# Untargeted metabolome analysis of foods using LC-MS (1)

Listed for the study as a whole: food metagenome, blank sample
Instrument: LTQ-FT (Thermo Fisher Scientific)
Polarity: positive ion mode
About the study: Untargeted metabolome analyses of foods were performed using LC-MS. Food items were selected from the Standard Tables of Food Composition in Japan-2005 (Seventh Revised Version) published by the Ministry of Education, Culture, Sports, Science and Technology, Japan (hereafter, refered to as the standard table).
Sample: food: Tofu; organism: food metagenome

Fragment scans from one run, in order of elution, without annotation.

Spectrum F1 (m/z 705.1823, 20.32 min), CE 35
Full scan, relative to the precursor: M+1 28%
554.1391: 6
543.1667: 100

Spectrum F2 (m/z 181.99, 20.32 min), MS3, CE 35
165.0384: 100
135.9256: 17

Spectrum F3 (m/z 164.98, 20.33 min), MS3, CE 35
147.0175: 100
122.9752: 26
118.8958: 24

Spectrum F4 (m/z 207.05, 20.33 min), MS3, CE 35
190.0314: 100
188.9688: 46
171.9212: 58

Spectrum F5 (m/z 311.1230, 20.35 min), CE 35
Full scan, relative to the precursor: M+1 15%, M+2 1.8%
294.1098: 11
182.0027: 100
164.9553: 17
135.9774: 5

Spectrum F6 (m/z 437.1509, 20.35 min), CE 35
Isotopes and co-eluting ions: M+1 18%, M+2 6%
419.1959: 11
392.0909: 5
391.1100: 20
272.1288: 4
219.0569: 100

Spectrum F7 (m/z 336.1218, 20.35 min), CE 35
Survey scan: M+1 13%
318.1451: 5
207.0812: 100
190.0066: 10

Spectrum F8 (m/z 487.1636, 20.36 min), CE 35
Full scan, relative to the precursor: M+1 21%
477.8032: 5
475.2382: 18
451.4858: 7
441.2366: 34
422.8156: 20
401.0965: 5
379.8961: 18
353.9815: 13
327.0191: 5
326.1729: 7
324.8876: 100
267.1910: 5
210.9346: 4
208.2676: 10
163.0154: 18

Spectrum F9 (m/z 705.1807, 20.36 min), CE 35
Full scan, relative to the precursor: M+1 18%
554.2105: 4
544.3688: 7
543.2442: 100

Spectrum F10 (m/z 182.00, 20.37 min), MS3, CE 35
164.9598: 100
135.9487: 15

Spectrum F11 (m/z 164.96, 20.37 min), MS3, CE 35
146.9841: 100
122.9604: 14
118.9775: 10

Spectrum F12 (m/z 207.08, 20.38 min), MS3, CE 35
189.9630: 100
189.2434: 54
172.0649: 56
171.1068: 8

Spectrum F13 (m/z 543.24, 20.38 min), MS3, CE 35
525.0764: 77
381.1479: 100

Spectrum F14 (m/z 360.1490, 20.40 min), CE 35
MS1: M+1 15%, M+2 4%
342.9709: 66
342.2297: 23
324.8156: 100
306.9158: 9
289.0032: 13
279.1744: 8
180.1920: 4

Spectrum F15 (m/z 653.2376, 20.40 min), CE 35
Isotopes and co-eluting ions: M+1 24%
634.9557: 29
616.8431: 21
608.8992: 21
491.2761: 53
490.1201: 47
473.1072: 68
461.0786: 69
455.2728: 27
391.0729: 35
311.1105: 100
283.1516: 52
281.2126: 83

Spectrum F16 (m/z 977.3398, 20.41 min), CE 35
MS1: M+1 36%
960.4055: 27
895.7724: 100
883.0428: 84
866.0383: 72
846.2703: 89
778.8878: 40
311.0852: 81

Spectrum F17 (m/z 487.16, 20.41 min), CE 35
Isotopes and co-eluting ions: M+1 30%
445.2185: 57
441.1107: 29
401.6753: 20
397.1510: 59
389.2955: 8
369.4003: 12
336.0915: 15
324.9549: 100
288.8021: 29
259.2562: 26
162.9084: 39
151.9812: 30

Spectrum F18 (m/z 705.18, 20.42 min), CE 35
554.3437: 5
543.2319: 100

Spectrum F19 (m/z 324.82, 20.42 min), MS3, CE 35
271.1980: 44
162.7014: 100

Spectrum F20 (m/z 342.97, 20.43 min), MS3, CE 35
324.2267: 64
296.0591: 100
288.8704: 65
182.0423: 30
181.0461: 98

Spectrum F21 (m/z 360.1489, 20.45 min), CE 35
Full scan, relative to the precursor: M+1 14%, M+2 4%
342.9867: 68
342.2470: 40
324.7840: 100
316.1364: 7
306.9526: 7
296.1974: 5
288.8365: 12
264.1722: 4
179.8118: 5

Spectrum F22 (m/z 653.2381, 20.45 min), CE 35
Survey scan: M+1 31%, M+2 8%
635.2480: 41
634.3770: 5
591.3583: 8
515.0572: 13
501.1929: 15
489.8335: 7
473.4105: 37
464.2944: 12
461.1547: 11
455.4854: 25
365.3801: 10
311.1568: 100

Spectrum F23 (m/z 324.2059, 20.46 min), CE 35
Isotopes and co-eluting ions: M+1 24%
268.2334: 100

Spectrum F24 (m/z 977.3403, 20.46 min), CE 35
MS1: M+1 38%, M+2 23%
892.6474: 100

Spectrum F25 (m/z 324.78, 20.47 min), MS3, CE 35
280.4699: 73
271.2687: 100

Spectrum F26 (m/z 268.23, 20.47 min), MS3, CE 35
252.1530: 6
212.1232: 100

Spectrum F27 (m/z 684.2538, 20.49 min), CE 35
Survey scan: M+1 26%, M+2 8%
504.7267: 29
486.5179: 84
428.9898: 47
421.1176: 16
342.8868: 100

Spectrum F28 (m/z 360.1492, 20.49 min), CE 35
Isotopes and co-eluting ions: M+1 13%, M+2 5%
343.0301: 61
342.4192: 100
325.0578: 100
324.3426: 25
323.3725: 5
306.7663: 20
297.2504: 4
296.1637: 5
288.8179: 9
280.1882: 18
264.2605: 6
118.8850: 5

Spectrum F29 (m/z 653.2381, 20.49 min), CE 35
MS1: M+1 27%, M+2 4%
635.1180: 100
604.0779: 10
588.4637: 19
579.6780: 43
557.0427: 22
551.4151: 10
539.2099: 10
473.2160: 7
463.1804: 9
455.1805: 13
437.1983: 13
425.0784: 26
346.1698: 17
311.2171: 81
277.0052: 6

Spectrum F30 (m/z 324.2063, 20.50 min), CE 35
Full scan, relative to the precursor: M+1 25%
268.2015: 100

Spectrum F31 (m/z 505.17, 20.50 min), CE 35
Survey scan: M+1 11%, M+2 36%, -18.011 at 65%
487.3261: 9
485.0108: 22
468.8096: 75
466.9558: 11
458.2696: 11
426.8124: 27
391.1416: 15
382.9714: 19
376.1954: 21
342.8373: 63
332.1580: 19
330.9450: 28
324.8936: 100
287.1448: 9
259.1816: 7
246.9841: 15
219.1933: 9

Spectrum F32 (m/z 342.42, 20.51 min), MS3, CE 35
324.0657: 61
306.3155: 5
296.2416: 100
289.9204: 6
288.5462: 10
280.2679: 36
162.8655: 6
150.4560: 8
123.9246: 12
85.9962: 5

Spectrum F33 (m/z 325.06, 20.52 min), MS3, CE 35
288.7687: 28
258.8368: 100
163.0222: 94

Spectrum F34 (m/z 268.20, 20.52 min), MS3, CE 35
252.0988: 12
212.1231: 100

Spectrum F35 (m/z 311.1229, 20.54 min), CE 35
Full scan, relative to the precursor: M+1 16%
295.1752: 12
294.0121: 9
182.9696: 96
182.0128: 100
165.9985: 16
164.9518: 18
136.0333: 5

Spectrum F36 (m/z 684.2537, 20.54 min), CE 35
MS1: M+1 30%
672.3207: 23
665.9161: 44
604.0724: 44
586.4573: 6
518.9437: 6
512.3047: 39
509.3845: 9
504.9745: 100
486.9474: 79
431.9644: 17
342.6952: 8
340.9457: 32
325.0789: 10
311.2830: 10
256.1539: 10

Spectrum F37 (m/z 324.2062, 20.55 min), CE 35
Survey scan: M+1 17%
268.1524: 100

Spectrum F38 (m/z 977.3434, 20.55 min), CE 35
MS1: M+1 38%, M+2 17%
458.7872: 100

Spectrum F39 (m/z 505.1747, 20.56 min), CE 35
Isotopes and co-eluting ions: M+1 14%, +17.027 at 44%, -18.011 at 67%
487.3248: 74
486.7056: 100
485.6819: 15
466.8494: 8
403.3718: 39
399.1625: 12
398.2515: 55
376.2611: 44
375.1555: 17
358.3599: 31
342.7036: 26
324.9896: 15
324.1493: 29
207.0389: 17

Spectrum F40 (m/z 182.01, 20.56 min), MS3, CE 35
165.0276: 100
136.0451: 17

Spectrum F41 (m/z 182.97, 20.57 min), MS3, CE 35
165.9464: 100
137.1323: 12

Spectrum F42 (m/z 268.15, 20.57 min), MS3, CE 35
252.2035: 6
212.0640: 100

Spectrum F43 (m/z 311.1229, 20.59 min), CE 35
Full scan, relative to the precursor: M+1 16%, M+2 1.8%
295.1925: 15
294.1204: 6
183.0038: 100
181.9941: 88
166.0744: 17
165.0164: 19
137.0649: 5

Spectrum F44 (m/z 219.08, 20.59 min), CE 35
201.9828: 100
201.0038: 82
175.9155: 9
173.0408: 4
115.9248: 18
101.9790: 7
89.9622: 11

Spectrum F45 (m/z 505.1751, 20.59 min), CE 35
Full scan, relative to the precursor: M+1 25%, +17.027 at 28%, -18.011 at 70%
477.3917: 80
458.9644: 73
395.1504: 49
340.8510: 100
324.7163: 68

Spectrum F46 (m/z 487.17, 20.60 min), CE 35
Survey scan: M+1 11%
478.7628: 12
468.2606: 5
397.1528: 13
371.9903: 8
325.0457: 100
162.9585: 18

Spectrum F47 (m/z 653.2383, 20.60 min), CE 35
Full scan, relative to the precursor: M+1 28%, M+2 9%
636.2011: 37
633.0717: 20
625.4959: 100
565.3943: 34
564.1669: 17
525.3950: 18
519.2504: 20
504.3333: 37
492.3004: 6
462.1588: 12
451.2111: 9
436.9593: 20
365.2084: 26
356.2745: 40
348.2025: 43

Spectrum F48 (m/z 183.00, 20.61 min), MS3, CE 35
165.9968: 100
164.9718: 4
136.9250: 22

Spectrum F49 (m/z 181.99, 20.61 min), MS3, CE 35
165.0151: 100
136.0199: 16

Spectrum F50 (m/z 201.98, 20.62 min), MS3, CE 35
183.9375: 20
157.9707: 8
125.9692: 15
115.9995: 100
97.9339: 25

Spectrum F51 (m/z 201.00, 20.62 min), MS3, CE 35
183.9904: 38
173.0308: 100
171.9893: 35
167.0680: 64
159.0690: 28
155.8533: 21
154.9889: 25
146.0157: 15
143.9764: 7
129.8983: 20
101.9725: 32
99.9577: 5
